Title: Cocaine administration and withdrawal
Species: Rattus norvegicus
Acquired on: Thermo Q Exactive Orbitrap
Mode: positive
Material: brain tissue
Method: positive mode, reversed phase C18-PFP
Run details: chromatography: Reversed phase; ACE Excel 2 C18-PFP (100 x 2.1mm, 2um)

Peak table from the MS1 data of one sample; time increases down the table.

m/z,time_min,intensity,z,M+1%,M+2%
352.3,3.65,8.7e4,-,-,-
384.3,3.65,5.2e4,-,-,-
353.3,3.65,3.7e4,-,-,-
345.3,3.65,3.6e4,-,-,-
834.8,3.66,8.2e4,-,-,-
938.5,3.66,5.5e4,1,46,-
704.2,3.66,4.9e4,-,-,-
460.3,3.66,4.7e4,-,-,-
403.7,3.66,4.4e4,-,-,-
784.4,3.66,4.3e4,-,-,-
730.5,3.66,3.2e4,-,-,-
939.5,3.67,5.3e4,-,-,-
952.5,3.67,3.9e4,1,67,-
797.6,3.67,3.3e4,-,-,-
669.3,3.67,3.2e4,-,-,-
835.3,3.67,5.4e4,-,-,-
540.4,3.67,4.0e4,1,50,-
144.3,3.67,3.8e4,-,-,-
935.8,3.67,3.7e4,-,-,-
220.2,3.69,6.7e4,-,-,-
909.6,3.69,6.5e4,-,-,-
820.0,3.69,6.2e4,-,-,-
682.4,3.69,5.7e4,-,-,-
313.9,3.69,3.9e4,-,-,-
901.6,3.70,1.2e5,1,71,-
395.8,3.70,9.5e4,-,-,-
430.9,3.70,6.4e4,1,36,-
312.9,3.70,6.3e4,-,-,-
417.1,3.70,4.3e4,1,36,-
121.2,3.70,4.3e4,-,-,-
392.2,3.70,4.3e4,-,-,-
272.0,3.70,4.1e4,-,-,-
402.0,3.70,4.0e4,-,-,-
318.2,3.70,3.6e4,-,-,-
411.2,3.70,3.4e4,-,-,-
364.3,3.70,3.3e4,-,-,-
395.1,3.71,1.2e5,-,-,-
183.0,3.71,1.2e5,-,-,-
429.9,3.71,1.0e5,-,-,-
359.2,3.71,1.0e5,-,-,-
416.1,3.71,9.2e4,-,-,-
400.2,3.71,8.5e4,-,-,-
415.5,3.71,8.4e4,-,-,-
407.1,3.71,7.9e4,-,-,-
321.0,3.71,7.4e4,1,33,26
394.3,3.71,7.0e4,-,-,-
787.7,3.71,6.7e4,-,-,-
399.1,3.71,5.3e4,-,-,-
363.2,3.71,5.2e4,-,-,-
409.1,3.71,4.8e4,-,-,-
476.5,3.71,4.8e4,-,-,-
408.1,3.71,4.0e4,-,-,-
907.8,3.71,3.9e4,-,-,-
459.2,3.71,3.8e4,-,-,-
190.1,3.71,3.8e4,-,-,-
373.2,3.71,3.6e4,-,-,-
311.1,3.71,3.5e4,-,-,-
334.2,3.71,3.2e4,-,-,-
414.8,3.71,1.1e5,-,-,-
828.4,3.71,5.5e4,1,54,-
929.8,3.71,3.7e4,-,-,-
362.2,3.72,4.8e4,-,-,-
345.2,3.72,4.8e4,-,-,-
794.1,3.72,4.6e4,-,-,-
297.1,3.72,3.8e4,-,-,-
426.0,3.72,3.7e4,-,-,-
882.2,3.72,3.7e4,-,-,-
346.2,3.72,3.6e4,-,-,-
482.2,3.72,3.2e4,-,-,-
377.1,3.73,1.5e5,-,-,-
361.2,3.73,1.1e5,-,-,-
376.2,3.73,9.7e4,-,-,-
379.1,3.73,8.5e4,1,28,24
360.2,3.73,7.5e4,-,-,-
161.1,3.73,7.1e4,-,-,-
562.3,3.73,5.9e4,1,55,-
884.7,3.73,3.9e4,-,-,-
100.2,3.73,3.2e4,-,-,-
276.2,3.74,5.3e4,-,-,-
333.2,3.74,3.4e4,-,-,-
375.2,3.75,6.9e4,-,-,-
438.2,3.76,7.6e4,-,-,-
749.5,3.76,6.4e4,-,-,-
208.1,3.76,3.3e4,-,-,-
504.4,3.76,5.8e4,1,23,-
871.6,3.76,5.7e4,-,-,-
881.8,3.76,4.0e4,-,-,-
852.3,3.77,1.2e5,-,-,-
436.8,3.77,7.6e4,-,-,-
584.4,3.77,7.2e4,1,19,-
954.3,3.77,5.0e4,-,-,-
716.1,3.77,4.9e4,-,-,-
313.2,3.77,4.9e4,-,-,-
447.9,3.77,4.7e4,-,-,-
881.2,3.77,4.5e4,-,-,-
831.4,3.77,4.2e4,-,-,-
903.6,3.77,4.0e4,-,-,-
125.2,3.77,3.5e4,-,-,-
207.0,3.77,3.2e4,-,-,-
710.6,3.78,8.6e4,1,14,-
275.3,3.78,4.2e4,-,-,-
854.1,3.78,3.6e4,-,-,-
904.0,3.78,4.9e4,1,72,-
887.3,3.78,4.7e4,-,-,-
888.2,3.78,4.4e4,-,-,-
208.3,3.78,3.7e4,-,-,-
899.1,3.79,9.1e4,1,70,-
889.7,3.79,6.7e4,1,40,-
193.2,3.79,5.2e4,-,-,-
949.9,3.79,3.6e4,-,-,-
929.0,3.79,3.5e4,-,-,-
856.5,3.79,3.2e4,-,-,-
883.7,3.80,1.2e5,1,40,-
883.2,3.80,9.7e4,-,-,-
897.4,3.80,9.5e4,-,-,-
899.6,3.80,9.4e4,-,-,-
879.2,3.80,5.1e4,-,-,-
894.3,3.80,5.1e4,-,-,-
848.1,3.80,5.0e4,-,-,-
832.3,3.80,4.9e4,-,-,-
838.3,3.80,4.9e4,1,71,-
895.1,3.80,4.7e4,-,-,-
843.4,3.80,4.7e4,-,-,-
893.2,3.80,4.5e4,-,-,-
165.1,3.80,9.8e4,-,-,-
230.1,3.80,4.4e4,-,-,-
903.2,3.80,4.1e4,-,-,-
854.6,3.80,3.7e4,-,-,-
315.1,3.80,3.6e4,-,-,-
846.7,3.80,3.4e4,-,-,-
228.0,3.81,9.4e4,-,-,-
756.0,3.81,3.7e4,-,-,-
340.3,3.81,3.6e4,-,-,-
863.3,3.82,5.3e4,-,-,-
875.1,3.82,4.0e4,-,-,-
885.5,3.82,3.5e4,-,-,-
468.1,3.82,1.2e5,-,-,-
858.8,3.82,1.1e5,1,40,-
458.9,3.82,9.8e4,1,34,-
864.7,3.82,7.9e4,1,50,-
870.3,3.82,6.3e4,-,-,-
869.0,3.82,5.7e4,1,44,-
656.9,3.82,5.6e4,-,-,-
450.3,3.82,5.2e4,-,-,-
211.1,3.82,5.1e4,-,-,-
351.2,3.82,4.9e4,-,-,-
868.4,3.82,4.8e4,-,-,-
862.6,3.82,4.5e4,-,-,-
879.5,3.82,4.4e4,1,60,-
998.5,3.82,3.2e4,-,-,-
874.5,3.83,8.5e4,-,-,-
872.5,3.83,8.0e4,1,87,-
929.8,3.83,7.4e4,1,52,-
823.9,3.83,4.5e4,-,-,-
316.1,3.83,3.5e4,-,-,-
779.7,3.84,1.5e5,1,20,-
333.3,3.84,7.2e4,-,-,-
875.9,3.84,5.5e4,1,81,-
317.2,3.84,5.5e4,-,-,-
857.5,3.84,1.5e5,-,-,-
206.1,3.84,1.5e5,1,17,-
714.8,3.84,1.1e5,-,-,-
952.8,3.84,9.9e4,-,-,-
189.1,3.84,6.6e4,-,-,-
157.2,3.84,3.9e4,-,-,-
660.1,3.85,4.6e4,-,-,-
352.2,3.86,1.0e5,1,29,-
628.4,3.86,8.0e4,1,42,-
482.4,3.86,6.8e4,-,-,-
554.9,3.86,3.2e4,-,-,-
318.2,3.86,1.5e5,-,-,-
626.0,3.86,1.3e5,-,-,-
303.2,3.86,1.2e5,1,34,-
324.3,3.86,9.7e4,-,-,-
627.1,3.86,9.3e4,-,-,-
480.8,3.86,9.3e4,-,-,-
334.2,3.86,8.7e4,-,-,-
325.2,3.86,5.8e4,1,30,-
392.0,3.86,5.0e4,-,-,-
403.2,3.86,4.6e4,-,-,-
472.3,3.86,4.5e4,-,-,-
134.2,3.86,4.2e4,-,-,-
985.0,3.86,4.0e4,-,-,-
491.9,3.86,3.9e4,-,-,-
95.4,3.86,3.9e4,-,-,-
602.0,3.87,1.3e5,-,-,-
625.0,3.87,1.2e5,-,-,-
623.9,3.87,7.9e4,-,-,-
401.1,3.87,7.3e4,-,-,-
391.0,3.87,6.2e4,-,-,-
620.6,3.87,5.5e4,-,-,-
402.1,3.87,5.3e4,-,-,-
404.1,3.87,5.0e4,-,-,-
922.8,3.87,5.0e4,1,41,-
410.2,3.87,4.7e4,-,-,-
412.2,3.87,4.3e4,-,-,-
656.3,3.87,3.8e4,-,-,-
651.1,3.87,3.8e4,-,-,-
299.3,3.87,3.6e4,-,-,-
496.2,3.87,3.5e4,-,-,-
629.8,3.87,3.4e4,-,-,-
414.2,3.87,3.3e4,-,-,-
960.2,3.87,3.3e4,1,61,-
387.2,3.87,3.2e4,-,-,-
650.5,3.88,4.5e4,-,-,-
335.2,3.88,3.8e4,-,-,-
966.7,3.88,3.5e4,-,-,-
930.1,3.88,3.4e4,-,-,-
526.4,3.88,3.3e4,1,51,-
222.1,3.88,6.3e4,-,-,-
976.8,3.88,5.6e4,1,61,-
725.1,3.88,5.6e4,-,-,-
981.4,3.88,4.4e4,-,-,-
173.1,3.89,1.1e5,-,-,-
190.1,3.89,7.5e4,-,-,-
849.9,3.89,5.4e4,1,56,-
976.1,3.89,5.2e4,-,-,-
970.8,3.89,4.3e4,1,82,-
971.3,3.89,4.2e4,-,-,-
144.3,3.89,3.3e4,-,-,-
306.2,3.91,1.2e5,1,20,18
502.9,3.91,8.7e4,-,-,-
846.0,3.91,7.0e4,1,74,-
838.7,3.91,7.0e4,-,-,-
504.2,3.91,5.1e4,1,22,-
494.2,3.91,4.6e4,-,-,-
856.7,3.91,3.6e4,-,-,-
284.1,3.91,3.4e4,-,-,-
832.8,3.92,1.0e5,-,-,-
846.5,3.92,7.1e4,1,76,-
848.2,3.92,6.7e4,1,79,-
274.1,3.92,4.2e4,-,-,-
895.4,3.92,3.2e4,-,-,-
212.0,3.92,1.3e5,-,-,-
146.3,3.92,6.5e4,-,-,-
836.5,3.92,6.2e4,-,-,-
842.4,3.92,5.8e4,1,83,-
844.6,3.92,5.0e4,-,-,-
983.6,3.92,4.0e4,1,78,-
938.9,3.92,3.8e4,-,-,-
972.8,3.93,1.4e5,-,-,-
795.4,3.93,9.6e4,-,-,-
293.1,3.93,9.2e4,-,-,-
797.6,3.93,8.1e4,1,47,-
294.2,3.93,7.9e4,-,-,-
810.7,3.93,6.9e4,-,-,-
975.7,3.93,5.8e4,-,-,-
159.2,3.93,5.6e4,-,-,-
969.6,3.93,4.9e4,1,82,-
793.3,3.93,4.9e4,1,29,-
985.4,3.93,3.9e4,-,-,-
834.2,3.93,3.5e4,-,-,-
786.9,3.93,3.4e4,-,-,-
191.2,3.93,3.3e4,-,-,-
967.4,3.94,9.0e4,1,23,-
147.1,3.94,8.9e4,-,-,-
965.2,3.94,8.8e4,1,75,-
794.9,3.94,5.0e4,1,81,-
781.6,3.94,5.0e4,-,-,-
825.5,3.94,4.0e4,-,-,-
896.5,3.94,3.9e4,-,-,-
534.0,3.94,9.3e4,-,-,-
963.9,3.94,6.0e4,-,-,-
897.8,3.94,5.8e4,1,63,-
948.6,3.94,4.5e4,-,-,-
318.2,3.94,4.2e4,-,-,-
148.1,3.94,4.1e4,-,-,-
526.4,3.94,4.1e4,-,-,-
289.2,3.94,3.4e4,-,-,-
822.0,3.95,6.5e4,1,71,-
164.1,3.95,5.9e4,-,-,-
904.6,3.95,5.7e4,1,75,-
917.6,3.95,5.3e4,-,-,-
903.0,3.95,4.3e4,-,-,-
317.2,3.95,3.9e4,-,-,-
536.0,3.95,3.6e4,-,-,-
516.3,3.95,3.3e4,1,44,-
203.1,3.96,9.6e4,-,-,-
808.0,3.96,8.7e4,1,34,23
900.5,3.96,6.7e4,-,-,-
841.3,3.96,6.6e4,-,-,-
845.6,3.96,5.2e4,-,-,-
813.7,3.96,5.1e4,1,80,-
942.4,3.96,4.4e4,1,46,-
824.9,3.96,4.2e4,-,-,-
986.8,3.96,3.9e4,-,-,-
887.5,3.96,3.9e4,-,-,-
305.2,3.96,3.9e4,-,-,-
890.8,3.96,3.6e4,-,-,-
841.9,3.96,6.5e4,-,-,-
836.1,3.96,6.3e4,1,75,-
821.3,3.96,6.2e4,-,-,-
865.0,3.96,4.8e4,-,-,-
855.7,3.96,4.4e4,-,-,-
902.5,3.96,4.0e4,-,-,-
853.5,3.96,4.0e4,-,-,-
892.5,3.96,3.3e4,-,-,-
857.0,3.97,5.1e4,1,79,-
835.7,3.97,4.1e4,-,-,-
770.6,3.98,8.4e4,1,40,-
772.5,3.98,4.6e4,-,-,-
773.5,3.98,4.1e4,-,-,-
829.1,3.98,3.7e4,1,83,-
242.1,3.98,3.6e4,-,-,-
792.0,3.98,3.4e4,-,-,-
547.0,3.99,1.0e5,-,-,-
548.4,3.99,5.4e4,-,-,-
538.4,3.99,4.9e4,-,-,-
299.2,4.00,3.3e4,-,-,-
862.3,4.01,5.4e4,-,-,-
903.1,4.01,4.2e4,-,-,-
374.3,4.01,4.1e4,-,-,-
851.9,4.01,3.9e4,-,-,-
774.0,4.02,1.4e5,-,-,-
789.1,4.02,7.7e4,1,69,-
785.4,4.02,5.1e4,-,-,-
428.4,4.02,4.4e4,-,-,-
803.0,4.02,4.4e4,1,50,-
570.2,4.02,4.3e4,-,-,-
828.3,4.02,3.4e4,-,-,-
786.3,4.03,8.9e4,-,-,-
776.0,4.03,8.5e4,-,-,-
391.0,4.03,7.6e4,-,-,-
569.0,4.03,5.4e4,-,-,-
838.4,4.03,3.9e4,-,-,-
246.3,4.03,3.4e4,-,-,-
936.7,4.03,6.2e4,-,-,-
775.5,4.03,5.3e4,-,-,-
802.2,4.03,5.0e4,-,-,-
334.3,4.03,4.1e4,-,-,-
974.1,4.03,4.1e4,-,-,-
721.1,4.03,3.6e4,-,-,-
773.2,4.03,3.5e4,-,-,-
952.3,4.04,1.5e5,1,18,-
957.1,4.04,1.4e5,-,-,-
951.4,4.04,6.6e4,-,-,-
980.8,4.04,4.4e4,1,69,-
996.6,4.04,4.1e4,1,62,-
966.9,4.04,3.6e4,1,87,-
977.7,4.04,3.6e4,-,-,-
727.4,4.04,3.4e4,-,-,-
998.9,4.04,3.3e4,-,-,-
808.3,4.04,3.2e4,-,-,-
951.9,4.05,1.5e5,-,-,-
970.2,4.05,4.5e4,1,65,-
972.1,4.05,4.3e4,-,-,-
897.1,4.05,3.3e4,-,-,-
405.8,4.06,1.1e5,-,-,-
836.5,4.06,5.5e4,1,36,-
976.2,4.06,4.6e4,1,54,-
812.3,4.06,4.3e4,-,-,-
964.8,4.06,4.1e4,-,-,-
592.5,4.06,4.1e4,1,24,-
89.3,4.06,3.3e4,-,-,-
764.4,4.06,6.3e4,-,-,-
939.8,4.06,3.4e4,-,-,-
849.6,4.07,4.6e4,-,-,-
836.1,4.07,4.4e4,-,-,-
815.8,4.08,5.4e4,-,-,-
807.6,4.08,3.8e4,-,-,-
907.3,4.08,1.0e5,-,-,-
129.2,4.08,7.8e4,-,-,-
300.2,4.08,4.2e4,-,-,-
974.7,4.08,4.2e4,-,-,-
420.4,4.09,1.4e5,-,-,-
621.4,4.09,1.3e5,-,-,-
622.1,4.09,9.2e4,1,23,-
161.1,4.09,7.5e4,-,-,-
613.0,4.09,4.7e4,-,-,-
156.1,4.09,3.8e4,-,-,-
302.1,4.09,3.5e4,-,-,-
403.6,4.09,3.2e4,-,-,-
213.1,4.10,1.5e5,1,18,-
194.2,4.10,6.9e4,-,-,-
170.2,4.10,5.0e4,-,-,-
883.8,4.11,4.9e4,-,-,-
872.8,4.11,4.5e4,-,-,-
815.3,4.11,4.5e4,-,-,-
849.4,4.11,3.5e4,1,70,-
890.4,4.11,3.4e4,-,-,-
832.9,4.11,3.2e4,-,-,-
870.1,4.12,9.9e4,-,-,-
845.4,4.12,9.5e4,-,-,-
750.6,4.12,9.5e4,1,60,-
861.6,4.12,9.0e4,-,-,-
862.6,4.12,7.9e4,1,47,-
858.2,4.12,7.3e4,-,-,-
636.5,4.12,6.2e4,-,-,-
860.4,4.12,5.9e4,-,-,-
868.5,4.12,5.8e4,-,-,-
429.4,4.12,5.8e4,-,-,-
864.2,4.12,5.7e4,1,48,-
923.2,4.12,5.7e4,-,-,-
852.2,4.12,5.2e4,-,-,-
952.5,4.12,5.0e4,-,-,-
326.2,4.12,4.9e4,-,-,-
926.0,4.12,4.8e4,-,-,-
430.4,4.12,4.6e4,-,-,-
417.9,4.12,3.8e4,-,-,-
866.8,4.12,3.7e4,-,-,-
